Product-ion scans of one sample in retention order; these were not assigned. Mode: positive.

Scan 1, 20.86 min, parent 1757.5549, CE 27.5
121.102:9 123.117:7 135.117:9 137.133:5 147.117:3 149.133:5 163.149:5 239.238:5 245.227:5 247.243:5 263.238:11 265.253:13 313.275:3 319.265:3 337.274:3 339.291:8 575.505:48 576.509:17 577.521:49 578.524:15 599.505:15 600.512:4 601.521:100 602.524:32 603.537:66 604.541:22 627.535:8 629.556:3

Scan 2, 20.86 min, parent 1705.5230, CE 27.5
121.101:7 123.117:8 135.117:6 137.133:4 147.117:3 149.133:5 151.148:4 175.148:3 237.222:3 239.238:10 245.227:5 247.242:3 263.237:10 265.252:11 313.275:6 339.292:4 549.490:17 550.493:10 551.505:29 552.507:10 575.505:100 576.509:43 577.521:64 578.524:28 601.521:52 602.525:30 603.536:17 604.542:7

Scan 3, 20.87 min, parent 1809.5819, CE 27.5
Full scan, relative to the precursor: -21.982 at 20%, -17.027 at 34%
133.102:7 135.117:14 163.149:8 177.166:7 203.180:12 265.253:17 299.467:9 339.291:29 399.798:9 500.598:9 529.989:9 566.326:10 575.506:28 577.523:40 599.505:22 600.602:10 601.524:84 602.523:16 603.536:100 604.542:18 627.538:56 629.554:28 653.553:29 655.573:10 763.237:11 816.138:13 880.897:12 1621.121:12

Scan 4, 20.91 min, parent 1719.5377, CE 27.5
121.101:10 135.117:12 135.884:10 165.967:9 188.333:8 190.251:11 216.580:11 265.255:16 271.242:13 326.340:12 537.488:20 563.508:68 564.511:25 575.504:68 576.510:22 577.523:100 578.528:28 589.523:37 590.527:14 601.523:75 602.528:21 603.542:43 604.544:12 606.848:12 806.593:14 861.796:15 1170.993:15 1656.856:17

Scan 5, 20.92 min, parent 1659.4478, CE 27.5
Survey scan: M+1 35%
123.962:31 135.964:31 182.596:41 232.807:41 281.103:46 438.197:55 482.796:52 879.742:100 880.756:94 981.317:61 1103.380:63

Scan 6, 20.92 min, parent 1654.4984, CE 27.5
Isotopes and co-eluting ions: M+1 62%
131.778:56 138.974:66 160.156:60 175.255:62 202.257:83 234.260:75 482.874:100 542.148:97

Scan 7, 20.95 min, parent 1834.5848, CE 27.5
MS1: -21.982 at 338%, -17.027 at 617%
131.023:41 141.877:43 178.481:51 188.754:62 496.809:69 899.195:100

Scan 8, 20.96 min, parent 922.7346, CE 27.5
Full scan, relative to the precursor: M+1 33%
67.055:31 83.086:38 91.949:100 91.955:51 95.086:57 109.102:35 201.165:28 489.313:34 555.713:34 818.094:32

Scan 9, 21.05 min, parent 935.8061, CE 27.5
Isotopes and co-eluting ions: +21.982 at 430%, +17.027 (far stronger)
67.054:10 69.036:11 81.070:21 91.951:37 95.086:18 97.101:19 109.102:11 121.102:16 123.029:12 129.885:10 131.027:10 135.117:17 151.149:11 177.871:11 192.117:10 243.213:15 315.270:18 339.291:14 341.284:17 605.162:13 653.542:25 935.798:100

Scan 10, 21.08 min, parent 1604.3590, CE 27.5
112.558:2 165.048:2 169.177:3 175.460:3 176.275:3 182.191:2 251.456:3 386.310:3 414.871:3 603.537:13 625.517:26 805.792:4 907.773:100

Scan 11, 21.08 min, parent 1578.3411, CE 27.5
577.521:9 599.503:15 603.539:6 625.518:9 719.578:3 881.760:100

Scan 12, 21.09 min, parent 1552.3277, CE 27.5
162.137:3 167.834:3 211.336:2 306.540:3 351.230:6 551.505:6 573.487:12 574.492:4 577.524:11 578.527:6 599.504:21 600.510:14 718.141:3 719.581:7 720.583:6 855.744:100 856.747:90 1308.692:4 1499.192:4

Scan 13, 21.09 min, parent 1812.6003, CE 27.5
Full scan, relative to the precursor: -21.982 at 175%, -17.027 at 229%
149.132:27 149.534:25 169.121:27 169.195:27 177.228:27 180.911:29 190.075:30 269.713:32 512.385:39 537.997:36 577.523:40 603.541:100 604.542:44 605.552:51 663.286:35 882.768:52 883.775:43 884.763:48 916.655:42 1531.696:41

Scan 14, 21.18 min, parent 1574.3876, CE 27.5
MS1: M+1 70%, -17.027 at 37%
112.159:11 135.117:14 157.886:10 182.489:12 202.845:13 265.253:19 302.432:15 577.516:100 578.527:65 596.903:16 603.534:84 604.538:25 1399.198:20 1416.942:21

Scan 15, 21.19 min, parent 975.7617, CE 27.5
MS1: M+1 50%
91.952:30 110.056:6 117.943:6 232.013:6 603.537:9 625.516:19 672.047:8 907.777:100

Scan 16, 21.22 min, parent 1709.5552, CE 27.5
141.114:24 152.406:25 164.156:24 297.522:35 320.586:33 353.984:39 387.914:32 387.966:36 409.699:39 577.520:100 599.459:38 719.263:48 733.987:39 1148.404:45

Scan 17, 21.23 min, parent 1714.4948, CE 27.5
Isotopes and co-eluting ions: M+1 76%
154.824:40 317.201:69 398.023:67 513.842:67 669.233:76 855.757:87 881.762:100

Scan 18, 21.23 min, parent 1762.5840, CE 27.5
123.538:50 127.244:46 152.973:53 154.932:45 156.151:59 159.861:50 164.452:52 170.689:53 172.083:62 187.208:62 202.768:59 229.201:64 265.251:73 539.553:79 575.951:90 603.556:100

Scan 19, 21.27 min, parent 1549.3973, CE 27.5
114.943:8 121.311:8 135.118:9 135.658:8 142.933:8 154.072:9 577.524:100 578.341:14 579.533:17 603.538:58

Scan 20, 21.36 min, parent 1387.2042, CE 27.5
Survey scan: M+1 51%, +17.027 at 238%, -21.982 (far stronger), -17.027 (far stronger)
369.353:100 536.865:33 561.150:35 833.531:35 845.626:36

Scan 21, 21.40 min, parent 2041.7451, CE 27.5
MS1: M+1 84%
327.230:41 328.234:4 369.353:6 370.354:2 695.577:100 696.580:25

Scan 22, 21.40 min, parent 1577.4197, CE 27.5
109.102:7 113.456:2 121.101:3 135.117:2 137.983:2 175.442:3 183.192:3 185.970:3 202.282:3 212.665:3 265.254:9 312.741:3 342.617:4 344.421:4 356.995:4 577.521:52 579.536:22 603.538:30 605.552:100 631.568:25 637.750:4 732.958:5

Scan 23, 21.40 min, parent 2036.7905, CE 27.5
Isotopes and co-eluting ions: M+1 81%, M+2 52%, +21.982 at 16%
147.117:9 161.132:9 175.150:4 220.681:5 243.211:7 257.227:6 287.275:5 293.123:5 369.353:100 370.355:12 411.259:7 1036.465:7 1268.655:8 1542.243:8 1588.715:8

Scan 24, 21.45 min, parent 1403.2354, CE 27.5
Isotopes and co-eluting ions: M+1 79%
257.228:37 299.243:36 322.297:34 369.353:100 383.368:44 440.017:41 496.163:41 585.604:38 1069.408:39 1126.805:41

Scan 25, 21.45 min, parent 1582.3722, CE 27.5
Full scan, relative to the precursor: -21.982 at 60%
124.597:19 202.140:22 407.126:33 563.792:33 711.877:47 883.772:43 909.793:100 1196.776:40 1511.214:43

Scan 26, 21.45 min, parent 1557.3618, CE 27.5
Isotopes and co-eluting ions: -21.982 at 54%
114.446:39 165.380:54 166.492:54 177.097:43 351.171:66 439.307:76 597.501:69 668.170:66 791.696:77 799.150:85 884.788:100 910.008:73 1122.846:86 1306.296:77 1422.734:83

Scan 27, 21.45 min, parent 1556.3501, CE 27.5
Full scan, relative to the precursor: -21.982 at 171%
107.952:17 127.829:15 154.448:18 166.004:19 167.758:17 199.364:21 228.259:21 233.340:21 262.495:24 305.199:27 408.427:26 492.562:30 883.779:100 1388.291:33

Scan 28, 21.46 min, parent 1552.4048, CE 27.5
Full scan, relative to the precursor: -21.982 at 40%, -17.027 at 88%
122.362:39 146.919:42 152.478:40 195.037:54 204.490:58 242.457:58 357.626:68 438.753:67 478.531:72 1088.886:79 1397.233:100

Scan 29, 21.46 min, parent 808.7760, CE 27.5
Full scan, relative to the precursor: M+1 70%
71.086:58 91.948:100 91.954:81 103.095:46 214.850:44 457.279:42 462.354:52 635.228:46 653.159:43

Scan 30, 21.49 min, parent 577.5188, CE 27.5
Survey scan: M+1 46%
55.055:21 57.070:84 67.055:39 69.070:57 71.086:71 81.070:86 83.086:78 85.101:53 91.950:30 93.037:14 93.070:12 95.086:100 97.102:55 99.117:8 107.086:7 109.102:67 111.117:21 121.101:27 123.118:33 135.117:34 137.133:11 149.133:14 165.165:8 239.237:16 247.242:6 265.253:22 306.826:6 577.514:61

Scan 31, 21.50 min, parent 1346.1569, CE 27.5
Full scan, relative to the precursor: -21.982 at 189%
147.118:7 150.809:6 303.231:13 327.231:8 329.245:32 354.346:7 369.354:15 370.355:14 471.984:6 509.387:6 551.223:6 671.575:24 697.593:100

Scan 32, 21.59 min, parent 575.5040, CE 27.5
54.948:27 57.070:82 59.025:26 67.055:65 69.070:42 71.086:61 81.070:97 83.086:97 85.102:44 91.948:46 91.954:77 95.086:100 97.102:64 109.102:73 121.102:41 123.117:47 575.500:55

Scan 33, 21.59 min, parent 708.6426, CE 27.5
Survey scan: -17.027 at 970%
59.061:9 60.056:100 91.953:35 174.798:14 649.488:13 693.508:12

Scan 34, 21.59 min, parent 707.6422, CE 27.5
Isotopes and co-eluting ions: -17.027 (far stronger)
59.061:100 91.951:84 107.080:36 136.843:35 149.877:40 181.189:33 273.965:38 303.883:37 387.414:43 649.302:47

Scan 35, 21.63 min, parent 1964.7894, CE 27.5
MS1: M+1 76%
135.117:7 147.117:9 149.133:4 161.133:10 175.148:5 189.164:3 203.180:3 215.180:3 217.195:2 219.212:2 229.196:2 233.227:4 243.211:7 247.242:2 257.227:3 259.243:4 273.258:3 287.274:4 369.353:100 370.356:14

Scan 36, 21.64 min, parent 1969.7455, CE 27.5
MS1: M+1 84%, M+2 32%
303.230:31 304.233:3 329.245:3 369.353:6 370.355:4 671.576:100 672.579:25 697.592:9 698.595:2

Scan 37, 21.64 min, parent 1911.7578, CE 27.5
133.101:2 135.117:7 147.117:12 149.132:4 161.133:11 175.148:4 179.180:2 189.164:3 201.163:2 203.180:4 215.179:4 219.212:2 229.196:3 233.227:4 243.211:6 247.244:2 257.227:3 259.243:3 273.259:2 287.274:4 369.353:100 370.355:16

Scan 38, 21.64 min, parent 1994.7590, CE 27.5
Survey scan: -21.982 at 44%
147.117:3 161.132:2 303.231:25 304.233:3 329.246:38 330.252:3 369.354:10 370.358:8 371.362:2 671.576:80 672.579:20 696.580:2 697.591:100 698.595:25 947.545:2 1725.997:2

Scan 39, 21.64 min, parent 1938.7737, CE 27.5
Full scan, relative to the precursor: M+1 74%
133.101:2 135.117:5 147.117:9 149.132:4 161.133:9 175.148:4 189.164:4 203.180:4 215.180:3 217.196:2 219.211:2 233.228:4 243.211:7 247.242:3 257.227:4 259.242:4 287.274:5 369.353:100 370.356:17

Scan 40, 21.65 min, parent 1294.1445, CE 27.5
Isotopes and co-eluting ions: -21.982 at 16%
91.951:20 95.086:4 104.125:3 109.102:3 125.031:3 147.117:5 217.057:3 243.213:3 277.216:6 303.230:50 329.246:28 369.353:12 370.356:6 371.362:4 394.711:3 645.554:5 671.576:100 697.592:55 923.999:4 1213.141:4

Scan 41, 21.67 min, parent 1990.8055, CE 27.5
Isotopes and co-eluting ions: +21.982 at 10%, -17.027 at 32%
147.117:9 149.133:3 161.133:10 175.148:6 189.164:3 201.165:3 203.180:3 215.180:4 229.195:2 233.227:3 243.211:6 257.228:3 259.242:5 273.259:2 287.275:3 369.352:100 370.355:14 1067.187:2

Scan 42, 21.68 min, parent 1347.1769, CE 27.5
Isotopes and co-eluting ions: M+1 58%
95.086:2 109.102:2 135.117:3 147.118:3 150.136:2 161.133:4 165.165:2 257.226:3 303.230:32 304.234:6 329.246:88 330.249:22 369.352:9 370.356:7 463.949:2 550.492:2 671.577:42 672.579:40 697.592:99 697.716:3 698.595:100

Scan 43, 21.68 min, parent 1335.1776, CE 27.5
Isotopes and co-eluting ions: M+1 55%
139.961:6 140.831:5 161.133:9 303.230:100 304.233:28 329.246:51 330.252:9 369.353:15 436.763:6 498.821:6 505.837:6 671.578:58 672.578:58 685.589:59 686.596:44 697.593:62 698.595:63 930.082:7 1270.666:7 1319.842:7

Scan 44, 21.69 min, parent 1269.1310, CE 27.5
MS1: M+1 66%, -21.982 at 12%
88.942:12 91.950:65 303.232:53 304.234:19 369.352:16 418.377:11 474.756:11 633.638:14 656.497:11 671.577:100 672.578:87 673.892:11

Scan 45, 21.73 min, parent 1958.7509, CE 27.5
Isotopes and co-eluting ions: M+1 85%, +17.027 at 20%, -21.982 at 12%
152.804:6 182.928:5 185.278:6 303.230:36 329.246:21 353.700:7 369.356:10 513.300:9 561.308:9 659.574:11 671.578:100 672.583:40 673.590:26 685.597:11 697.591:35 698.596:19 699.608:13 912.137:10

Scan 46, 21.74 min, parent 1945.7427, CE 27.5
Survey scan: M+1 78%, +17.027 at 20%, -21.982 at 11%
170.318:6 194.670:8 303.229:45 329.244:14 347.654:10 369.352:9 587.063:11 596.405:10 659.582:13 671.575:100 672.580:33 685.594:18 697.594:39 699.599:11 760.867:11 1333.442:12

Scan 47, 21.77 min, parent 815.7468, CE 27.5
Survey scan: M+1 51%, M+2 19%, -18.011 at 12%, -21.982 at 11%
71.086:17 85.054:12 85.102:14 91.949:45 184.075:13 308.125:16 362.362:13 451.307:14 606.311:14 720.393:14 815.740:100

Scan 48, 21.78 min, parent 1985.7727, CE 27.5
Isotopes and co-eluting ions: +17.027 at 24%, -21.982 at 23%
142.859:19 145.102:19 154.399:18 156.564:17 189.589:21 303.231:67 369.353:100 370.355:35 427.668:32 631.871:29 671.575:74 672.578:56 738.630:29 760.322:37 767.983:30 791.275:32

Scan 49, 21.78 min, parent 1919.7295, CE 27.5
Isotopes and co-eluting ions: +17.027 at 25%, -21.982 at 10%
543.324:43 671.578:100 1591.008:45

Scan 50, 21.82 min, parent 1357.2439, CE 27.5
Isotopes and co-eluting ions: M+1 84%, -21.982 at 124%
101.888:21 149.997:21 168.188:24 201.144:21 213.030:23 245.019:23 249.206:21 590.903:25 679.096:29 699.604:100 730.561:28

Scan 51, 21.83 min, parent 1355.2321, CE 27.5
161.133:63 244.850:73 398.387:100 658.114:82

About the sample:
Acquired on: Thermo Q Exactive Orbitrap
Study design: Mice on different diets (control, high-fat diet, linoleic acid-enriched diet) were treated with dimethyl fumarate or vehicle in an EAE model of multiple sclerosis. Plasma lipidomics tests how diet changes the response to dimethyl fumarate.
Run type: pooled QC
Sample: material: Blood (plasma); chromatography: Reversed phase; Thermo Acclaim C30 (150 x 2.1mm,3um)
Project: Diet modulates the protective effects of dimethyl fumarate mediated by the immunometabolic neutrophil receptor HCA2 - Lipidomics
